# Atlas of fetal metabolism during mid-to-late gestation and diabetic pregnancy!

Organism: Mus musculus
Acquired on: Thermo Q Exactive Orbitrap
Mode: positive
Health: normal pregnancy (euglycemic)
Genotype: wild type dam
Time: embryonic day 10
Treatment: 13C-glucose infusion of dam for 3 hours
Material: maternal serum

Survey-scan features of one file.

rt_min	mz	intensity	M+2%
12.02	107.070	1.5e4	-
12.02	335.186	1.5e4	-
12.02	452.320	1.3e4	-
12.07	148.110	3.5e5	-
12.07	147.119	3.2e5	-
12.07	191.076	2.8e5	-
12.07	147.117	2.8e5	-
12.07	185.068	1.7e5	-
12.07	129.102	1.4e5	-
12.07	315.187	1.4e5	14
12.07	147.137	1.3e5	-
12.07	147.120	1.2e5	-
12.07	461.292	8.3e4	-
12.07	147.102	7.5e4	-
12.07	359.163	5.7e4	-
12.07	340.189	3.7e4	-
12.07	629.379	2.9e4	-
12.07	623.374	2.6e4	-
12.07	645.356	2.3e4	-
12.07	413.176	2.1e4	-
12.07	169.117	1.8e4	-
12.07	413.070	1.6e4	-
12.07	169.036	1.5e4	-
12.07	361.108	1.2e4	-
12.07	187.066	1.1e4	-
12.13	331.164	6.6e4	-
12.13	174.123	4.5e4	-
12.13	475.168	3.9e4	-
12.13	212.126	3.9e4	-
12.13	212.084	3.1e4	-
12.13	130.126	2.0e4	-
12.13	156.102	1.5e4	-
12.18	147.159	3.5e5	-
12.18	147.064	2.9e5	-
12.18	251.134	6.4e4	-
12.18	413.163	4.5e4	-
12.18	337.169	4.2e4	-
12.18	207.050	3.2e4	-
12.18	207.092	3.1e4	-
12.18	369.055	2.7e4	-
12.18	447.032	1.8e4	-
12.18	225.090	1.6e4	-
12.18	273.067	1.5e4	-
12.18	429.141	1.4e4	-
12.18	169.153	1.2e4	-
12.18	128.070	1.2e4	-
12.18	253.132	1.1e4	-
12.18	158.096	1.0e4	-
12.24	147.133	2.8e5	-
12.24	210.108	6.7e4	-
12.24	132.077	6.7e4	-
12.24	226.086	6.5e4	-
12.24	147.124	6.5e4	-
12.24	132.102	6.3e4	-
12.24	267.112	6.0e4	-
12.24	173.109	4.1e4	-
12.24	289.053	3.3e4	-
12.24	315.158	2.8e4	-
12.24	213.094	2.7e4	-
12.24	353.146	2.5e4	-
12.24	215.094	2.5e4	-
12.24	267.058	2.5e4	-
12.24	150.058	2.2e4	-
12.24	162.112	2.0e4	-
12.24	363.045	1.9e4	-
12.24	160.133	1.8e4	-
12.24	157.122	1.7e4	-
12.24	434.333	1.6e4	-
12.24	347.073	1.6e4	-
12.24	193.133	1.5e4	-
12.24	469.014	1.4e4	-
12.24	385.028	1.3e4	-
12.24	196.080	1.2e4	-
12.24	227.211	1.1e4	-
12.24	184.133	9.9e3	-
12.29	204.123	7.0e4	-
12.29	209.074	4.9e4	-
12.29	225.052	1.5e4	-
12.29	249.067	1.2e4	-
12.35	192.159	3.3e5	-
12.35	201.159	6.0e4	-
12.35	231.069	2.4e4	-
12.35	166.086	1.9e4	-
12.35	284.294	1.0e4	-
12.41	115.075	1.3e4	-
12.46	175.059	2.2e5	-
12.46	175.112	1.8e5	-
12.46	175.182	1.1e5	-
12.46	343.205	2.2e4	-
12.46	134.045	1.0e4	-
12.46	165.113	8.9e3	-
12.52	175.144	3.2e5	-
12.52	175.091	2.1e5	-
12.52	175.127	2.0e5	28
12.52	175.134	1.0e5	-
12.52	175.106	5.8e4	-
12.52	70.065	4.8e4	-
12.52	179.063	2.5e4	-
12.52	179.090	1.9e4	-
12.52	171.137	1.8e4	-
